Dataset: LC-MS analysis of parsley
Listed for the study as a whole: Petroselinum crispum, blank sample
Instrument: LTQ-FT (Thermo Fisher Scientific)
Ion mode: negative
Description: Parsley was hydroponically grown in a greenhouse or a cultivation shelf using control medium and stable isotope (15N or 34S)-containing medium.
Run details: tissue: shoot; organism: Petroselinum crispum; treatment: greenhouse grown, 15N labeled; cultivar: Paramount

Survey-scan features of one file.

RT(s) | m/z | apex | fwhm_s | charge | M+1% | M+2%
2551 | 815.2632 | 5.5e4 | 19 | 1 | 33 | -
2551 | 959.3420 | 4.6e4 | 19 | 1 | 52 | -
2551 | 651.1670 | 4.1e4 | 18 | 1 | 64 | -
2551 | 835.3618 | 4.1e4 | 20 | 1 | 40 | -
2551 | 633.2417 | 3.5e4 | 20 | 1 | 28 | -
2551 | 643.2254 | 2.7e4 | 39 | - | - | -
2551 | 651.2187 | 2.5e4 | 18 | 1 | 28 | -
2551 | 1381.3490 | 2.3e4 | 18 | - | - | -
2551 | 1007.3633 | 2.0e4 | 14 | 1 | 51 | -
2551 | 613.9405 | 2.0e4 | 43 | - | - | -
2551 | 761.2518 | 2.0e4 | 14 | - | - | -
2553 | 923.3208 | 8.4e4 | 19 | 1 | 51 | 18
2553 | 581.6220 | 4.6e4 | 18 | - | - | -
2553 | 526.2330 | 4.3e4 | 21 | - | - | -
2553 | 1051.2966 | 4.1e4 | 16 | 1 | 51 | 16
2553 | 130.2415 | 3.6e4 | 18 | - | - | -
2553 | 613.9319 | 3.4e4 | 23 | - | - | -
2553 | 736.7109 | 3.2e4 | 20 | - | - | -
2553 | 480.4732 | 2.8e4 | 21 | - | - | -
2553 | 629.1927 | 2.7e4 | 21 | 1 | 44 | -
2553 | 751.3044 | 2.6e4 | 24 | 1 | 40 | -
2553 | 552.5454 | 2.4e4 | 21 | - | - | -
2553 | 652.2093 | 2.4e4 | 18 | - | - | -
2553 | 545.1891 | 2.1e4 | 19 | - | - | -
2553 | 921.3257 | 2.1e4 | 12 | - | - | -
2553 | 685.3301 | 2.1e4 | 10 | - | - | -
2553 | 303.0914 | 2.0e4 | 20 | - | - | -
2553 | 442.0372 | 1.7e4 | 29 | - | - | -
2556 | 327.0979 | 8.6e4 | 21 | 1 | 18 | -
2556 | 757.2574 | 4.6e4 | 31 | 1 | 37 | -
2556 | 650.0457 | 4.1e4 | 12 | - | - | -
2556 | 805.3146 | 3.0e4 | 20 | 1 | 46 | -
2556 | 969.3273 | 2.9e4 | 16 | 1 | 30 | -
2556 | 841.2071 | 2.5e4 | 12 | - | - | -
2556 | 673.1764 | 2.4e4 | 20 | 1 | 38 | -
2556 | 1105.0496 | 2.3e4 | 27 | - | - | -
2556 | 891.2574 | 2.1e4 | 11 | 1 | 65 | -
2556 | 704.1059 | 1.9e4 | 23 | 1 | 62 | -
2556 | 325.1002 | 1.9e4 | 21 | - | - | -
2558 | 841.2425 | 9.4e4 | 16 | 1 | 37 | 10
2558 | 515.1417 | 5.5e4 | 16 | 1 | 20 | -
2558 | 427.1982 | 3.1e4 | 18 | - | - | -
2558 | 565.1575 | 2.7e4 | 13 | - | - | -
2558 | 399.1304 | 1.7e4 | 18 | - | - | -
2558 | 675.1522 | 1.7e4 | 23 | - | - | -
2558 | 689.1502 | 1.7e4 | 23 | - | - | -
2560 | 857.2739 | 7.7e4 | 14 | 1 | 36 | -
2560 | 783.3123 | 7.0e4 | 13 | 1 | 38 | -
2560 | 531.1731 | 6.0e4 | 13 | 1 | 21 | -
2560 | 949.2999 | 4.8e4 | 13 | 1 | 46 | -
2560 | 861.2109 | 4.5e4 | 13 | 1 | 45 | -
2560 | 833.3095 | 4.4e4 | 13 | 1 | 43 | -
2560 | 843.2945 | 3.3e4 | 14 | 1 | 38 | -
2560 | 965.2586 | 3.3e4 | 11 | 1 | 52 | -
2560 | 471.1880 | 2.8e4 | 16 | - | - | -
2560 | 779.3145 | 2.7e4 | 11 | 1 | 40 | -
2560 | 859.3622 | 2.6e4 | 11 | 1 | 37 | -
2560 | 429.2138 | 1.9e4 | 13 | - | - | -
2560 | 737.2216 | 1.8e4 | 13 | - | - | -
2560 | 639.1579 | 1.8e4 | 17 | - | - | -
2563 | 457.2119 | 7.7e4 | 13 | 1 | 20 | -
2563 | 883.2885 | 7.4e4 | 13 | 1 | 41 | -
2563 | 871.2525 | 4.1e4 | 24 | 1 | 41 | -
2563 | 873.2701 | 2.3e4 | 15 | - | - | -
2563 | 501.1753 | 2.0e4 | 15 | - | - | -
2563 | 473.2036 | 1.9e4 | 15 | - | - | -
2565 | 919.3102 | 7.8e4 | 20 | 1 | 39 | -
2565 | 861.4135 | 6.9e4 | 13 | 1 | 43 | -
2565 | 719.2780 | 5.1e4 | 13 | 1 | 31 | -
2565 | 897.2313 | 4.3e4 | 13 | 1 | 43 | -
2565 | 767.2781 | 3.0e4 | 12 | 1 | 45 | -
2565 | 619.2256 | 2.4e4 | 12 | - | - | -
2565 | 455.1696 | 2.4e4 | 16 | - | - | -
2565 | 981.3576 | 2.1e4 | 13 | 1 | 62 | -
2565 | 1153.3079 | 2.0e4 | 11 | - | - | -
2567 | 371.1352 | 7.7e4 | 6 | - | - | -
2567 | 697.2356 | 6.6e4 | 12 | 1 | 35 | -
2567 | 663.1940 | 5.5e4 | 15 | 1 | 31 | -
2567 | 557.1885 | 4.6e4 | 12 | 1 | 25 | -
2567 | 547.1679 | 3.3e4 | 14 | 1 | 21 | -
2567 | 827.2048 | 2.3e4 | 12 | 1 | 64 | -
2567 | 715.2467 | 2.2e4 | 16 | 1 | 27 | -
2567 | 393.1772 | 1.9e4 | 14 | - | - | -
2567 | 921.4352 | 1.7e4 | 12 | - | - | -
2569 | 667.2250 | 3.1e4 | 14 | 1 | 27 | -
2569 | 1097.4669 | 3.0e4 | 10 | 1 | 53 | -
2571 | 549.2198 | 8.6e4 | 18 | 1 | 26 | -
2571 | 875.3925 | 4.6e4 | 10 | 1 | 45 | -
2571 | 841.3507 | 3.9e4 | 10 | 1 | 40 | -
2571 | 341.1244 | 3.7e4 | 12 | 1 | 27 | -
2571 | 441.1773 | 3.0e4 | 14 | - | - | -
2571 | 1011.4663 | 2.7e4 | 10 | - | - | -
2571 | 1049.4089 | 2.3e4 | 10 | 1 | 42 | -
2571 | 857.2002 | 2.3e4 | 12 | 1 | 37 | -
2573 | 783.2360 | 7.8e4 | 12 | 1 | 35 | 11
2573 | 337.0934 | 6.9e4 | 18 | 1 | 18 | -
2573 | 1005.3098 | 5.5e4 | 14 | 1 | 54 | 14
2573 | 1039.2946 | 4.5e4 | 10 | 1 | 49 | -
2573 | 655.2553 | 3.9e4 | 14 | 1 | 40 | -
2573 | 545.2252 | 2.4e4 | 21 | - | - | -
2573 | 1173.2964 | 2.3e4 | 16 | 1 | 51 | -
2573 | 387.1302 | 1.9e4 | 16 | - | - | -
2573 | 947.4130 | 1.9e4 | 14 | 1 | 60 | -
2575 | 533.2643 | 8.3e4 | 12 | 1 | 21 | -
2575 | 957.2520 | 6.4e4 | 14 | 1 | 39 | -
2575 | 749.1944 | 5.0e4 | 14 | 1 | 37 | 11
2575 | 833.3456 | 3.9e4 | 16 | 1 | 40 | -
2575 | 753.2257 | 2.8e4 | 14 | 1 | 36 | -
2575 | 1107.3209 | 2.3e4 | 12 | 1 | 55 | -
2575 | 559.2981 | 2.0e4 | 16 | 1 | 28 | -
2575 | 1055.4211 | 1.9e4 | 22 | 1 | 48 | -
2577 | 341.1247 | 4.8e4 | 10 | 1 | 21 | -
2577 | 613.2144 | 4.7e4 | 16 | 1 | 24 | -
2577 | 649.2353 | 2.9e4 | 16 | 1 | 26 | -
2577 | 345.1560 | 2.3e4 | 16 | - | - | -
2577 | 837.3773 | 2.1e4 | 22 | 1 | 36 | -
2577 | 631.2617 | 2.1e4 | 16 | - | - | -
2577 | 959.3766 | 1.7e4 | 16 | 1 | 48 | -
2579 | 593.2820 | 4.5e4 | 22 | 1 | 22 | -
2579 | 1007.3616 | 3.4e4 | 18 | 1 | 45 | -
2579 | 1093.2322 | 2.7e4 | 16 | 1 | 58 | 26
2579 | 663.2878 | 2.4e4 | 18 | 1 | 38 | -
2579 | 1011.3935 | 2.0e4 | 12 | 1 | 44 | -
2579 | 526.2254 | 1.9e4 | 24 | - | - | -
2579 | 979.3101 | 1.7e4 | 16 | - | - | -
2581 | 689.2220 | 5.3e4 | 10 | 1 | 30 | -
2581 | 1101.3234 | 2.9e4 | 12 | 1 | 62 | -
2581 | 517.1207 | 2.0e4 | 20 | - | - | -
2581 | 809.2888 | 1.9e4 | 22 | 1 | 40 | -
2581 | 803.3351 | 1.8e4 | 14 | 1 | 47 | -
2583 | 650.0272 | 2.5e4 | 18 | - | - | -
2583 | 817.2784 | 2.0e4 | 12 | 1 | 40 | -
2583 | 977.4822 | 1.8e4 | 10 | 1 | 43 | -
2583 | 629.2457 | 1.8e4 | 17 | - | - | -
2585 | 973.4497 | 6.1e4 | 14 | 1 | 41 | -
2585 | 1069.3049 | 4.9e4 | 12 | 1 | 41 | 16
2585 | 771.1994 | 3.4e4 | 25 | 1 | 41 | -
2585 | 405.1772 | 2.7e4 | 17 | 1 | 21 | -
2585 | 1137.2953 | 2.3e4 | 20 | 1 | 45 | 28
2585 | 451.1828 | 1.9e4 | 16 | - | - | -
2585 | 1143.3436 | 1.8e4 | 14 | 1 | 51 | -
2587 | 1095.4874 | 5.2e4 | 10 | 1 | 51 | -
2587 | 617.2091 | 2.9e4 | 12 | 1 | 29 | -
2587 | 955.2728 | 2.3e4 | 12 | 1 | 46 | -
2587 | 873.3405 | 2.1e4 | 17 | 1 | 39 | -
2587 | 1005.3835 | 1.9e4 | 12 | 1 | 55 | -
2589 | 543.1726 | 9.1e4 | 12 | 1 | 18 | -
2589 | 435.1302 | 2.5e4 | 16 | - | - | -
2591 | 881.4033 | 2.4e4 | 16 | 1 | 50 | -
2591 | 645.2039 | 1.9e4 | 16 | 1 | 38 | -
2593 | 969.4193 | 7.7e4 | 20 | 1 | 45 | 10
2593 | 651.2511 | 2.8e4 | 14 | 1 | 33 | -
2593 | 753.1845 | 2.1e4 | 14 | 1 | 44 | -
2593 | 567.2665 | 1.7e4 | 14 | - | - | -
2595 | 591.2662 | 5.7e4 | 28 | 1 | 28 | -
2595 | 517.1571 | 3.3e4 | 20 | 1 | 29 | -
2595 | 1001.2798 | 2.0e4 | 14 | 1 | 66 | -
2595 | 497.1671 | 1.9e4 | 14 | - | - | -
2595 | 729.1523 | 1.9e4 | 14 | 1 | 28 | -
2597 | 689.2219 | 5.9e4 | 12 | 1 | 33 | -
2597 | 735.2271 | 5.2e4 | 12 | 1 | 35 | 10
2597 | 383.1350 | 3.4e4 | 8 | 1 | 31 | -
2597 | 931.2889 | 2.4e4 | 14 | 1 | 58 | -
2597 | 529.1572 | 2.3e4 | 20 | 1 | 27 | 54
2597 | 377.1822 | 2.3e4 | 16 | - | - | -
2597 | 637.1417 | 1.7e4 | 26 | - | - | -
2599 | 1051.3887 | 9.7e4 | 11 | 1 | 44 | 21
2599 | 847.3253 | 7.1e4 | 16 | 1 | 38 | 10
2599 | 347.1716 | 2.6e4 | 15 | - | - | -
2599 | 1012.4709 | 1.8e4 | 13 | - | - | -
2601 | 1027.4036 | 7.5e4 | 13 | 1 | 52 | 14
2601 | 825.2111 | 2.6e4 | 21 | 1 | 44 | -
2601 | 1097.3942 | 1.9e4 | 13 | 1 | 67 | -
2601 | 526.2356 | 1.9e4 | 22 | - | - | -
2601 | 855.3882 | 1.8e4 | 32 | 1 | 45 | -
2601 | 925.3940 | 1.7e4 | 13 | 1 | 43 | -
2603 | 1093.4353 | 8.5e4 | 12 | 1 | 47 | 19
2603 | 545.1885 | 7.7e4 | 15 | 1 | 22 | -
2603 | 463.1828 | 7.6e4 | 13 | 1 | 20 | -
2603 | 383.1353 | 7.0e4 | 11 | 1 | 15 | -
2603 | 547.2042 | 6.9e4 | 24 | 1 | 27 | -
2603 | 889.3725 | 6.6e4 | 13 | 1 | 48 | 11
2603 | 1179.3638 | 6.3e4 | 12 | 1 | 49 | -
2603 | 1069.4518 | 2.9e4 | 12 | 1 | 67 | 24
2603 | 526.2431 | 2.3e4 | 19 | - | - | -
2603 | 650.0607 | 2.1e4 | 22 | - | - | -
2603 | 613.9470 | 1.8e4 | 22 | - | - | -
2605 | 975.3000 | 5.7e4 | 12 | 1 | 42 | 19
2605 | 341.1247 | 4.2e4 | 11 | 1 | 19 | -
2605 | 913.3733 | 3.0e4 | 11 | 1 | 49 | -
2605 | 581.6335 | 2.4e4 | 20 | - | - | -
2605 | 783.2359 | 2.3e4 | 19 | 1 | 43 | -
2607 | 733.2119 | 9.0e4 | 14 | 1 | 38 | -
2607 | 433.2087 | 2.9e4 | 20 | - | - | -
2607 | 349.1873 | 2.6e4 | 12 | - | - | -
2607 | 395.1930 | 2.4e4 | 13 | - | - | -
2607 | 829.3092 | 1.7e4 | 30 | 1 | 46 | -
2607 | 475.2191 | 1.7e4 | 19 | - | - | -
2607 | 771.2360 | 1.7e4 | 13 | 1 | 31 | -
2609 | 977.2583 | 4.5e4 | 12 | 1 | 40 | -
2609 | 613.9305 | 2.0e4 | 38 | - | - | -
2609 | 335.1714 | 1.8e4 | 20 | - | - | -
2611 | 989.3309 | 4.9e4 | 12 | 1 | 52 | -
2611 | 1059.3208 | 4.1e4 | 19 | 1 | 48 | -
2611 | 443.1929 | 3.5e4 | 15 | 1 | 20 | -
2611 | 711.1784 | 3.4e4 | 12 | 1 | 27 | -
2611 | 973.3927 | 2.3e4 | 16 | 1 | 53 | -
2613 | 695.2281 | 6.3e4 | 15 | 1 | 35 | 8
2613 | 855.2580 | 3.1e4 | 15 | 1 | 39 | -
2613 | 863.3201 | 2.0e4 | 17 | 1 | 49 | -
2615 | 521.2035 | 1.0e5 | 15 | 1 | 29 | 6
2615 | 655.2554 | 5.4e4 | 17 | 1 | 31 | -
2615 | 619.1884 | 4.0e4 | 15 | 1 | 24 | -
2615 | 485.2246 | 2.4e4 | 13 | - | - | -
2615 | 1061.3377 | 2.3e4 | 15 | 1 | 60 | -
2615 | 1067.3621 | 2.2e4 | 11 | 1 | 41 | -
2615 | 581.6449 | 2.2e4 | 35 | - | - | -
2615 | 581.1883 | 2.0e4 | 17 | 1 | 31 | -
2617 | 843.3246 | 8.6e4 | 13 | 1 | 40 | 12
2617 | 931.3458 | 4.9e4 | 20 | 1 | 44 | -
2617 | 991.3459 | 4.5e4 | 13 | 1 | 52 | 15
2617 | 639.1574 | 3.2e4 | 16 | 1 | 31 | -
2617 | 413.1458 | 2.0e4 | 26 | - | - | -
2617 | 469.1257 | 1.7e4 | 22 | 1 | 48 | -
2619 | 397.2084 | 7.9e4 | 20 | 1 | 26 | -
2619 | 465.2711 | 6.6e4 | 14 | 1 | 20 | -
2619 | 901.2993 | 4.9e4 | 18 | 1 | 44 | 14
2619 | 825.2289 | 3.2e4 | 14 | 1 | 43 | -
2619 | 355.0862 | 2.8e4 | 22 | 1 | 19 | -
2619 | 935.4138 | 2.6e4 | 16 | 1 | 49 | -
2619 | 650.0723 | 1.9e4 | 25 | - | - | -
2619 | 613.9581 | 1.7e4 | 25 | - | - | -
2622 | 1005.4556 | 2.0e4 | 18 | 1 | 49 | -
2624 | 887.3200 | 4.6e4 | 14 | 1 | 43 | -
2624 | 581.3186 | 3.7e4 | 43 | 1 | 27 | -
2624 | 526.2519 | 2.1e4 | 31 | - | - | -
2624 | 535.3130 | 2.1e4 | 54 | - | - | -
2626 | 595.2248 | 5.4e4 | 38 | 1 | 29 | -
2626 | 1017.4394 | 4.0e4 | 13 | 1 | 46 | -
2626 | 1041.2524 | 2.4e4 | 16 | 1 | 46 | 21
2626 | 551.2355 | 2.3e4 | 38 | - | - | -
2626 | 385.1509 | 1.7e4 | 18 | - | - | -
2628 | 373.1873 | 3.8e4 | 16 | 1 | 14 | -
2628 | 637.1417 | 3.5e4 | 16 | 1 | 32 | -
2628 | 537.2194 | 2.0e4 | 29 | - | - | -
2628 | 801.2835 | 1.7e4 | 13 | 1 | 44 | -
2628 | 419.1928 | 1.7e4 | 18 | - | - | -
2631 | 647.2196 | 5.2e4 | 13 | 1 | 28 | -
2631 | 593.2092 | 3.8e4 | 20 | - | - | -
2631 | 573.2327 | 1.9e4 | 18 | 1 | 43 | -
2633 | 567.2663 | 6.8e4 | 13 | 1 | 27 | -
2633 | 923.3044 | 5.4e4 | 13 | 1 | 41 | 12
2633 | 711.3449 | 4.8e4 | 18 | 1 | 33 | -
2633 | 547.1313 | 3.7e4 | 20 | 1 | 21 | -
2633 | 665.3030 | 3.0e4 | 35 | 1 | 30 | -
2633 | 893.2936 | 2.5e4 | 13 | 1 | 49 | -
2633 | 631.2614 | 2.1e4 | 20 | 1 | 29 | -
2633 | 729.2553 | 2.0e4 | 18 | 1 | 45 | -
2633 | 521.2610 | 2.0e4 | 16 | 1 | 30 | -
2633 | 526.2317 | 1.7e4 | 13 | - | - | -
2635 | 727.3033 | 2.6e4 | 13 | 1 | 35 | -
2635 | 503.1414 | 1.7e4 | 20 | - | - | -
2637 | 461.2398 | 1.9e4 | 18 | - | - | -
2637 | 465.2348 | 1.8e4 | 20 | 1 | 24 | -
2637 | 473.2035 | 1.7e4 | 42 | 1 | 33 | -
2639 | 375.1665 | 8.1e4 | 16 | 1 | 17 | -
2639 | 569.2245 | 6.8e4 | 13 | 1 | 27 | -
2639 | 523.2193 | 5.4e4 | 13 | 1 | 28 | 12
2639 | 787.2097 | 4.2e4 | 15 | 1 | 39 | -
2639 | 519.1726 | 3.7e4 | 13 | 1 | 20 | -
2639 | 429.2135 | 2.2e4 | 18 | - | - | -
2639 | 369.1196 | 1.9e4 | 18 | - | - | -
2642 | 545.2248 | 4.2e4 | 13 | 1 | 22 | 21
2642 | 619.2612 | 2.2e4 | 27 | 1 | 29 | -
2642 | 625.3084 | 1.7e4 | 44 | 1 | 28 | -
2644 | 619.1884 | 6.5e4 | 16 | 1 | 29 | -
2644 | 311.0988 | 5.9e4 | 16 | 1 | 11 | -
2644 | 613.1780 | 2.1e4 | 24 | 1 | 32 | -
2646 | 917.4037 | 8.6e4 | 13 | 1 | 46 | 17
2646 | 999.4086 | 5.1e4 | 11 | 1 | 49 | 16
2646 | 681.2252 | 1.9e4 | 11 | 1 | 28 | -
2646 | 487.1828 | 1.7e4 | 16 | 1 | 26 | -
2648 | 371.1716 | 5.3e4 | 22 | 1 | 13 | -
2648 | 647.2926 | 2.5e4 | 13 | 1 | 30 | -
2648 | 913.3364 | 1.8e4 | 16 | 1 | 48 | -
2650 | 771.2720 | 7.2e4 | 15 | 1 | 35 | -
2650 | 415.1615 | 3.0e4 | 24 | 1 | 20 | -
2650 | 729.3918 | 2.6e4 | 26 | - | - | -
2650 | 377.1822 | 2.5e4 | 35 | 1 | 18 | -
2650 | 526.2469 | 2.0e4 | 13 | - | - | -
2650 | 581.6426 | 1.9e4 | 9 | - | - | -
2650 | 581.1882 | 1.7e4 | 17 | - | - | -
2653 | 711.2144 | 9.8e4 | 15 | 1 | 30 | 6
2653 | 535.1828 | 3.8e4 | 17 | 1 | 24 | 17
2653 | 591.1725 | 3.6e4 | 31 | 1 | 25 | -
2653 | 875.2988 | 3.2e4 | 13 | 1 | 49 | -
2653 | 853.2785 | 3.1e4 | 13 | 1 | 42 | -
2655 | 715.3761 | 7.2e4 | 13 | 1 | 28 | -
2655 | 355.1039 | 2.4e4 | 22 | - | - | -
2655 | 361.1509 | 2.1e4 | 22 | - | - | -
2655 | 717.2615 | 1.8e4 | 17 | 1 | 32 | -
2657 | 821.3817 | 4.5e4 | 11 | 1 | 36 | -
2657 | 703.1675 | 3.8e4 | 15 | 1 | 31 | -
2657 | 269.1035 | 2.4e4 | 19 | - | - | -
2659 | 433.1146 | 5.0e4 | 15 | 1 | 25 | -
2659 | 657.2038 | 3.1e4 | 13 | 1 | 31 | -
2659 | 631.1887 | 2.6e4 | 15 | 1 | 30 | -
2659 | 935.2465 | 2.5e4 | 11 | 1 | 34 | -
2659 | 373.1509 | 2.5e4 | 17 | - | - | -
2659 | 595.2612 | 2.1e4 | 26 | 1 | 28 | -
2659 | 685.2720 | 2.1e4 | 29 | 1 | 44 | -
2659 | 815.3924 | 1.7e4 | 15 | 1 | 40 | -
2661 | 857.4033 | 7.3e4 | 36 | 1 | 42 | -
2661 | 303.0671 | 4.7e4 | 20 | 1 | 14 | -
2661 | 927.2002 | 4.2e4 | 13 | 1 | 56 | 12
2661 | 347.0570 | 4.1e4 | 20 | 1 | 17 | -
2661 | 741.2612 | 2.9e4 | 17 | 1 | 39 | -
2661 | 633.2408 | 2.5e4 | 17 | 1 | 28 | -
2661 | 703.2281 | 2.0e4 | 15 | 1 | 43 | -
2661 | 581.6478 | 1.9e4 | 17 | - | - | -
2661 | 650.0691 | 1.8e4 | 29 | - | - | -
2661 | 813.3352 | 1.7e4 | 13 | - | - | -
2663 | 417.2136 | 4.4e4 | 13 | 1 | 16 | -
2663 | 583.3341 | 4.1e4 | 27 | 1 | 25 | -
2663 | 625.1416 | 4.1e4 | 15 | 1 | 32 | -
2666 | 609.1467 | 5.8e4 | 18 | 1 | 30 | -
2666 | 733.2138 | 4.3e4 | 13 | 1 | 35 | -
2666 | 857.2000 | 2.9e4 | 25 | - | - | -
2666 | 713.3605 | 2.6e4 | 14 | 1 | 31 | -
2666 | 537.3287 | 2.2e4 | 25 | - | - | -
2666 | 421.1146 | 1.7e4 | 16 | - | - | -
2668 | 755.1834 | 5.1e4 | 16 | 1 | 36 | -
2668 | 665.1364 | 3.9e4 | 18 | 1 | 30 | -
2668 | 467.1200 | 3.7e4 | 16 | 1 | 24 | -
2668 | 635.1260 | 2.5e4 | 16 | 1 | 33 | -
2668 | 485.1671 | 2.4e4 | 13 | - | - | -
2668 | 817.3140 | 2.3e4 | 14 | 1 | 45 | -
2668 | 761.3244 | 2.1e4 | 16 | 1 | 34 | -
2668 | 677.2245 | 1.8e4 | 15 | 1 | 31 | -
2668 | 619.2249 | 1.7e4 | 16 | 1 | 38 | -
2668 | 801.3194 | 1.7e4 | 14 | 1 | 39 | -
2670 | 733.2749 | 3.7e4 | 14 | 1 | 31 | -
2670 | 591.2664 | 3.7e4 | 25 | 1 | 35 | -
2670 | 548.2439 | 3.1e4 | 14 | - | - | -
2670 | 709.3293 | 2.4e4 | 19 | 1 | 44 | -
2670 | 395.1928 | 1.9e4 | 14 | - | - | -
2670 | 677.2853 | 1.8e4 | 14 | 1 | 30 | -
2673 | 761.2666 | 5.8e4 | 29 | 1 | 37 | -
2673 | 1017.4399 | 5.6e4 | 21 | 1 | 52 | -
2673 | 781.2199 | 3.5e4 | 16 | 1 | 47 | 8
2673 | 619.2612 | 2.3e4 | 19 | 1 | 30 | -
2673 | 729.2555 | 2.0e4 | 19 | 1 | 37 | -
2675 | 945.4187 | 6.8e4 | 49 | 1 | 47 | 15
2675 | 373.1871 | 5.2e4 | 7 | - | - | -
2675 | 713.2609 | 4.6e4 | 18 | 1 | 43 | -
2675 | 511.2403 | 2.9e4 | 16 | 1 | 23 | -
2675 | 803.3343 | 2.6e4 | 14 | 1 | 41 | -
2675 | 1063.2583 | 2.5e4 | 18 | 1 | 56 | 19
2675 | 547.1678 | 2.4e4 | 14 | 1 | 27 | -
2675 | 581.6096 | 2.2e4 | 32 | - | - | -
2675 | 839.2982 | 2.1e4 | 14 | 1 | 56 | -
2675 | 787.3610 | 1.7e4 | 21 | 1 | 41 | -
2677 | 771.1992 | 5.9e4 | 14 | 1 | 31 | 9
2677 | 725.1939 | 4.2e4 | 14 | 1 | 28 | -
2677 | 471.1514 | 2.2e4 | 16 | 1 | 26 | -
2677 | 765.3012 | 2.2e4 | 14 | 1 | 35 | -
2680 | 655.2556 | 4.5e4 | 16 | 1 | 30 | -
2680 | 547.2041 | 4.3e4 | 21 | 1 | 32 | -
2680 | 651.1571 | 2.0e4 | 21 | 1 | 34 | -
2680 | 747.3452 | 1.9e4 | 30 | 1 | 48 | 29
2680 | 923.2471 | 1.7e4 | 14 | 1 | 33 | -
2682 | 441.2346 | 9.6e4 | 16 | 1 | 21 | -
2682 | 783.3660 | 5.3e4 | 16 | 1 | 32 | -
2682 | 609.2196 | 2.5e4 | 29 | 1 | 33 | -
2682 | 975.4297 | 1.8e4 | 14 | 1 | 34 | -
2682 | 663.2873 | 1.7e4 | 21 | 1 | 36 | -
2684 | 417.1772 | 7.0e4 | 36 | - | - | -
2684 | 835.3607 | 5.9e4 | 15 | 1 | 39 | 8
2684 | 1093.3631 | 4.3e4 | 13 | 1 | 50 | -
2684 | 549.2199 | 2.6e4 | 20 | - | - | -
2684 | 1351.3649 | 2.2e4 | 11 | 1 | 52 | -
2684 | 631.1888 | 1.9e4 | 17 | - | - | -
2686 | 383.1353 | 9.9e4 | 17 | 1 | 19 | -
2686 | 841.4079 | 4.8e4 | 15 | 1 | 41 | -
2686 | 419.1928 | 4.2e4 | 22 | 1 | 18 | -
2686 | 587.1990 | 4.1e4 | 17 | 1 | 28 | -
2686 | 737.1889 | 4.0e4 | 17 | 1 | 37 | -
2686 | 877.2989 | 3.4e4 | 15 | 1 | 52 | -
2686 | 855.3881 | 3.0e4 | 19 | 1 | 44 | -
2686 | 587.2354 | 2.4e4 | 17 | 1 | 37 | -
2686 | 475.1828 | 2.3e4 | 13 | 1 | 23 | -
2686 | 429.1771 | 2.1e4 | 13 | 1 | 15 | -
2686 | 463.0888 | 1.7e4 | 20 | - | - | -
2686 | 481.2297 | 1.7e4 | 19 | - | - | -
2689 | 631.2252 | 6.5e4 | 15 | 1 | 30 | -
2689 | 369.1196 | 2.5e4 | 19 | - | - | -
2689 | 415.1251 | 1.8e4 | 19 | - | - | -
2691 | 623.1411 | 4.3e4 | 14 | 1 | 33 | -
2691 | 1203.3785 | 3.1e4 | 14 | 1 | 50 | 26
2691 | 526.2210 | 2.1e4 | 34 | - | - | -
